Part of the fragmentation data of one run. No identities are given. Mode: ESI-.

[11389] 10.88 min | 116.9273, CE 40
99.925; 19,
100.925; 4,
116.928; 100

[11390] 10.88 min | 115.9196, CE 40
99.925; 28,
100.925; 2,
115.920; 100

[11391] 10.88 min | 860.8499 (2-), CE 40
152.995; 9,
180.972; 49,
221.511; 14,
248.960; 93,
316.948; 100,
384.935; 82,
452.923; 92,
520.911; 53,
588.895; 22,
656.883; 9

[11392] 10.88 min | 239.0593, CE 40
74.990; 8,
91.021; 7,
102.956; 95,
112.985; 7,
149.009; 3,
199.001; 2,
223.003; 2,
223.028; 100,
224.030; 4

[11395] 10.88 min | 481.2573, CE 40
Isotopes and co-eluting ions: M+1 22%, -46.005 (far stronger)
78.958; 15,
152.995; 21,
219.960; 16,
219.986; 14,
253.217; 100,
409.426; 5,
481.258; 51

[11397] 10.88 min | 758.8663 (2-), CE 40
112.984; 100,
130.943; 7,
152.995; 10,
180.972; 17,
248.960; 33,
303.430; 9,
303.464; 7,
316.948; 22,
384.935; 9,
452.921; 12

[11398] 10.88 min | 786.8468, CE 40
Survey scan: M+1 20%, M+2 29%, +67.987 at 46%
78.958; 9,
146.960; 42,
174.955; 100,
187.034; 7,
242.943; 18,
256.288; 7,
257.010; 9,
310.666; 8,
310.933; 13,
378.917; 28

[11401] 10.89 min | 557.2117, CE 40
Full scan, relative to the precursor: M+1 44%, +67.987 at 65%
78.958; 32,
148.956; 63,
152.995; 37,
216.944; 30,
227.203; 20,
253.217; 100,
283.111; 30,
284.933; 35,
421.237; 40,
489.223; 21

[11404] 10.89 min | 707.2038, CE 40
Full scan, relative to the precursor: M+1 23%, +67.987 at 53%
56.969; 8,
58.932; 9,
78.958; 14,
112.985; 57,
167.010; 16,
185.020; 10,
190.064; 9,
267.234; 100,
435.251; 25,
503.239; 36

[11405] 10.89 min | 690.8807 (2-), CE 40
112.984; 100,
152.995; 17,
180.973; 13,
248.960; 35,
303.445; 9,
316.948; 24,
378.676; 9,
652.234; 10,
887.230; 8,
1247.418; 8

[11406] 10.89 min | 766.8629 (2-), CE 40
112.984; 100,
152.995; 12,
154.973; 26,
218.017; 86,
222.961; 54,
267.235; 19,
290.950; 37,
358.937; 23,
426.923; 72,
494.912; 26

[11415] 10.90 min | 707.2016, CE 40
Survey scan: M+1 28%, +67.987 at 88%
112.984; 51,
152.175; 9,
167.012; 13,
267.232; 100,
435.254; 30,
503.239; 45

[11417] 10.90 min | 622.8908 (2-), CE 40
96.968; 4,
112.985; 15,
129.018; 5,
152.995; 100,
219.004; 21,
267.232; 18,
268.237; 9,
295.264; 9,
354.074; 4,
449.268; 11

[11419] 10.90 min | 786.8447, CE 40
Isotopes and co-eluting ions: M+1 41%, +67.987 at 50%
112.985; 8,
146.960; 25,
174.955; 100,
217.892; 57,
217.919; 37,
241.813; 9,
242.944; 26,
310.933; 11,
378.919; 29,
446.908; 10

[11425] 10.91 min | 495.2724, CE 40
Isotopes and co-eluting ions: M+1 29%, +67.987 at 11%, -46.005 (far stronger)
78.958; 14,
112.984; 39,
152.995; 21,
154.973; 10,
218.977; 10,
219.005; 11,
222.961; 19,
267.233; 100,
290.949; 32,
495.273; 60

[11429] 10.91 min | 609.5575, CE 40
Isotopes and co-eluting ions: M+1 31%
78.958; 100,
152.995; 50,
171.006; 35,
180.013; 28,
269.888; 25,
473.283; 27,
477.571; 33

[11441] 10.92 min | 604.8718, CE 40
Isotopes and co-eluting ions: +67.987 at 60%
78.958; 82,
112.984; 64,
116.928; 13,
152.995; 100,
248.961; 28,
267.233; 76,
316.949; 14,
421.234; 20,
560.303; 22,
572.299; 16

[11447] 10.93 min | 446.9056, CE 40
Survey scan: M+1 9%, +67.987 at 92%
118.965; 4,
146.960; 40,
174.955; 100,
242.943; 42,
310.927; 4,
330.367; 3

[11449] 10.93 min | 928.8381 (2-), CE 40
180.972; 48,
221.168; 8,
248.960; 100,
316.947; 56,
384.935; 78,
452.923; 82,
520.909; 70,
588.897; 33,
656.887; 12,
724.879; 7

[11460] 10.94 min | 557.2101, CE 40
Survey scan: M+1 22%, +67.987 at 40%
78.958; 24,
115.920; 17,
148.956; 61,
152.995; 36,
216.944; 21,
253.217; 100,
284.932; 31,
352.917; 20,
421.239; 51,
489.223; 17

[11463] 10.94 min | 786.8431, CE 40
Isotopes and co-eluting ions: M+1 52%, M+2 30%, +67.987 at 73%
146.960; 28,
174.955; 100,
217.863; 51,
217.890; 32,
242.943; 23,
310.930; 16,
350.874; 8,
378.918; 38,
454.417; 9,
749.350; 8

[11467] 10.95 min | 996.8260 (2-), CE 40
180.972; 45,
217.722; 14,
217.748; 41,
248.960; 100,
316.948; 57,
384.936; 38,
452.923; 52,
520.910; 61,
588.900; 48,
656.889; 14

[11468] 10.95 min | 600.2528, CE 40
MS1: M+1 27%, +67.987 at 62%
78.958; 25,
90.933; 9,
112.909; 8,
152.995; 19,
192.929; 11,
267.233; 100,
279.234; 20,
464.278; 52,
532.264; 18

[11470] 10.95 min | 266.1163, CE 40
61.987; 49,
78.958; 6,
96.959; 11,
100.932; 28,
115.919; 100,
129.974; 21,
130.943; 78,
136.016; 24,
234.089; 18,
266.117; 96

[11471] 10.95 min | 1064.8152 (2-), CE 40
180.972; 43,
205.159; 18,
217.899; 70,
248.960; 100,
316.946; 41,
384.934; 38,
452.920; 37,
520.909; 61,
588.897; 67,
656.887; 27

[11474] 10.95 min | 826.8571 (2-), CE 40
180.972; 32,
220.344; 76,
248.961; 100,
267.235; 18,
316.948; 65,
384.936; 33,
452.921; 34,
520.916; 21,
588.898; 21,
656.891; 16

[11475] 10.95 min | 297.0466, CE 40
92.927; 100,
102.956; 42,
132.980; 33,
149.008; 56,
160.975; 42,
224.843; 18,
228.991; 30,
256.984; 21,
264.983; 26,
297.048; 92

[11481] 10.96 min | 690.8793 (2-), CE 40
112.984; 100,
152.995; 8,
180.972; 15,
220.094; 33,
248.960; 28,
267.232; 7,
316.946; 13,
384.934; 10,
452.923; 12,
520.906; 8

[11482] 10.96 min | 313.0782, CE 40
57.994; 5,
74.989; 32,
91.021; 100,
115.919; 8,
166.832; 5,
252.990; 10,
292.985; 9

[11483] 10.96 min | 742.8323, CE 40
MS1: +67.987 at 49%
78.958; 37,
100.932; 31,
112.985; 22,
115.919; 57,
130.943; 100,
152.995; 15,
198.931; 40,
266.920; 17,
334.907; 43,
402.895; 14

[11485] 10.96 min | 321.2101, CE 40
96.959; 63,
116.927; 100,
184.915; 6,
206.897; 11,
240.991; 7,
252.990; 8,
312.889; 6,
321.210; 94

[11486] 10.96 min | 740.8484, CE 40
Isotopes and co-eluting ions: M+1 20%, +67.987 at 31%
101.099; 20,
112.984; 100,
224.806; 20,
224.829; 25,
248.962; 30,
267.235; 21,
316.949; 21,
515.127; 19,
519.373; 21,
674.532; 24

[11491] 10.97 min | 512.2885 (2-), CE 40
78.958; 16,
102.956; 10,
104.953; 12,
112.984; 7,
152.995; 35,
240.929; 6,
267.233; 100,
268.237; 9,
512.286; 31,
757.342; 12

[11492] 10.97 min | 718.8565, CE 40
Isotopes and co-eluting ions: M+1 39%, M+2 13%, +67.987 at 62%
101.936; 6,
116.989; 6,
120.148; 5,
146.961; 25,
150.914; 5,
174.955; 100,
218.793; 50,
242.943; 27,
310.930; 27,
378.918; 30

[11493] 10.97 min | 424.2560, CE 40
78.958; 16,
110.984; 3,
140.011; 3,
167.011; 3,
196.038; 7,
219.784; 15,
227.201; 100,
255.233; 15,
256.236; 53,
424.251; 45

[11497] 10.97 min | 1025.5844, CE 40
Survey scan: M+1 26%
78.958; 78,
96.968; 7,
112.984; 16,
152.995; 100,
224.821; 6,
224.843; 6,
248.960; 5,
267.232; 56,
560.301; 28,
1025.587; 30

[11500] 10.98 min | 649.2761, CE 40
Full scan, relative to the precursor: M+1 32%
78.958; 100,
104.952; 43,
112.985; 22,
130.944; 10,
152.995; 52,
171.006; 40,
240.929; 19,
267.234; 9,
308.916; 16,
649.274; 27

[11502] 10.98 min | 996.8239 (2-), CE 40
180.972; 42,
248.960; 100,
303.449; 9,
316.947; 61,
384.933; 37,
452.923; 67,
520.910; 57,
588.898; 51,
656.889; 17,
996.824; 9

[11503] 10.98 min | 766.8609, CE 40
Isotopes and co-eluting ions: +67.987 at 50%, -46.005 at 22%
112.985; 100,
152.995; 15,
154.972; 25,
222.961; 30,
267.235; 14,
290.949; 38,
354.182; 12,
358.939; 15,
386.365; 12,
426.925; 34

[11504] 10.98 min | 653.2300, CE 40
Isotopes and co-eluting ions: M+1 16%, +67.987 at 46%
78.958; 22,
112.984; 20,
152.995; 13,
167.010; 13,
218.177; 100,
236.017; 13,
281.248; 89,
449.267; 52,
517.259; 28,
634.707; 11

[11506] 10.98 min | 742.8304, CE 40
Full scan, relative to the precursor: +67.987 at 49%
78.958; 30,
100.932; 36,
115.920; 58,
130.943; 100,
152.994; 28,
198.930; 38,
266.921; 20,
334.905; 23,
402.893; 16,
489.557; 14

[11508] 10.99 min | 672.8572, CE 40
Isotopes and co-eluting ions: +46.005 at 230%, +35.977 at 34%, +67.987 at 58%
78.958; 17,
112.984; 100,
128.949; 11,
152.994; 13,
224.813; 15,
224.835; 16,
248.960; 25,
267.234; 40,
316.949; 17,
630.874; 12

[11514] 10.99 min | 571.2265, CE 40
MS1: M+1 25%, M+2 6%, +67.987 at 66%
78.958; 7,
94.924; 5,
110.985; 4,
112.985; 5,
152.995; 6,
167.010; 9,
218.003; 34,
267.233; 100,
435.251; 46,
503.240; 23

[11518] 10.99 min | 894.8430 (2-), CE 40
152.995; 22,
180.972; 30,
218.159; 55,
218.187; 47,
248.960; 100,
267.233; 16,
316.947; 51,
384.936; 29,
656.879; 18,
792.859; 18

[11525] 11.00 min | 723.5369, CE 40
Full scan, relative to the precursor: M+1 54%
78.958; 10,
100.933; 26,
110.975; 15,
112.984; 41,
115.920; 100,
130.943; 44,
220.034; 44,
248.963; 14,
316.947; 9,
431.896; 9

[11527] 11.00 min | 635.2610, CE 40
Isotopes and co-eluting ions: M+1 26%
78.958; 80,
130.983; 16,
152.994; 59,
158.978; 31,
171.006; 32,
218.195; 100,
226.966; 26,
294.954; 15,
548.074; 10,
635.265; 26

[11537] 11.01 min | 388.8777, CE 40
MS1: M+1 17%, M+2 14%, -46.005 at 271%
78.924; 11,
116.927; 33,
206.899; 16,
219.214; 100,
253.218; 25,
274.887; 22

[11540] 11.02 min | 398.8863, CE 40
66.931; 15,
92.928; 73,
148.918; 38,
194.923; 53,
218.101; 100,
218.129; 97,
296.767; 18,
329.793; 19,
382.336; 18

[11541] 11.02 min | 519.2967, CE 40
78.958; 56,
110.975; 95,
152.995; 36,
178.963; 37,
218.119; 49,
254.222; 30,
267.232; 100,
281.249; 44,
283.256; 33,
451.270; 44

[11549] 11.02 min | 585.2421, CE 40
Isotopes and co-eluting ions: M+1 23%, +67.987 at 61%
78.958; 10,
112.985; 9,
152.995; 10,
167.011; 13,
221.052; 19,
267.232; 6,
281.248; 100,
302.084; 5,
449.266; 57,
517.257; 24

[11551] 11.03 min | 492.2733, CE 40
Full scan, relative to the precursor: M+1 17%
78.958; 27,
119.943; 7,
152.995; 32,
224.033; 7,
227.201; 47,
256.238; 11,
267.233; 100,
295.264; 67,
424.249; 35,
492.278; 51

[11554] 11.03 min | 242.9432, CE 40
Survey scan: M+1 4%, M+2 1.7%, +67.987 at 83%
118.965; 18,
146.960; 73,
160.976; 3,
174.955; 100,
217.891; 18

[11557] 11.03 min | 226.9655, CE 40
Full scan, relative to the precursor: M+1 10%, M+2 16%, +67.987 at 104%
70.997; 8,
86.993; 14,
102.987; 12,
114.988; 17,
130.982; 96,
142.991; 12,
158.978; 100,
162.997; 14,
178.992; 9,
206.987; 6

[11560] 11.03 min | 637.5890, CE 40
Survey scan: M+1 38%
78.958; 100,
140.174; 13,
152.994; 94,
206.085; 15,
221.197; 62,
267.235; 25,
361.347; 18,
368.995; 16,
573.294; 16,
624.915; 17

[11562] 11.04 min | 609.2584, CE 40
78.958; 20,
103.129; 6,
152.995; 16,
205.160; 10,
221.799; 13,
325.322; 7,
457.251; 8,
473.282; 100,
541.273; 17,
563.554; 10

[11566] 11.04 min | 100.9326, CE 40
68.997; 1,
86.000; 3,
100.932; 100

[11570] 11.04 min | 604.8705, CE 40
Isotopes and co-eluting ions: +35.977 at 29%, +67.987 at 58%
78.958; 72,
112.984; 100,
115.920; 13,
152.995; 97,
213.017; 13,
248.960; 55,
267.233; 83,
316.948; 26,
560.296; 24,
572.308; 22

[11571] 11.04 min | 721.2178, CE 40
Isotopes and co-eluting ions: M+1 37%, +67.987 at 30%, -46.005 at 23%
78.958; 11,
112.985; 57,
119.093; 10,
167.010; 13,
174.955; 10,
281.248; 100,
285.770; 9,
377.169; 11,
449.271; 43,
517.256; 42

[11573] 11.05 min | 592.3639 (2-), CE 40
112.985; 9,
152.995; 72,
217.732; 56,
217.759; 23,
267.233; 25,
279.233; 100,
280.235; 11,
303.444; 9,
325.323; 8,
415.229; 8

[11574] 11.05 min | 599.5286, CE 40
78.958; 43,
152.995; 40,
200.986; 18,
217.745; 88,
224.837; 28,
227.201; 42,
267.232; 100,
279.236; 20,
395.229; 22,
464.278; 43

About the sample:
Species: Edwardsiella tarda
Instrument: Agilent 6470A
This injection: treatment: exogenous L-arginine; medium: M9 minimal medium; strain: ATCC 15947; time: 5 h; material: Bacterial cells; sample source: Wild-type
Dataset: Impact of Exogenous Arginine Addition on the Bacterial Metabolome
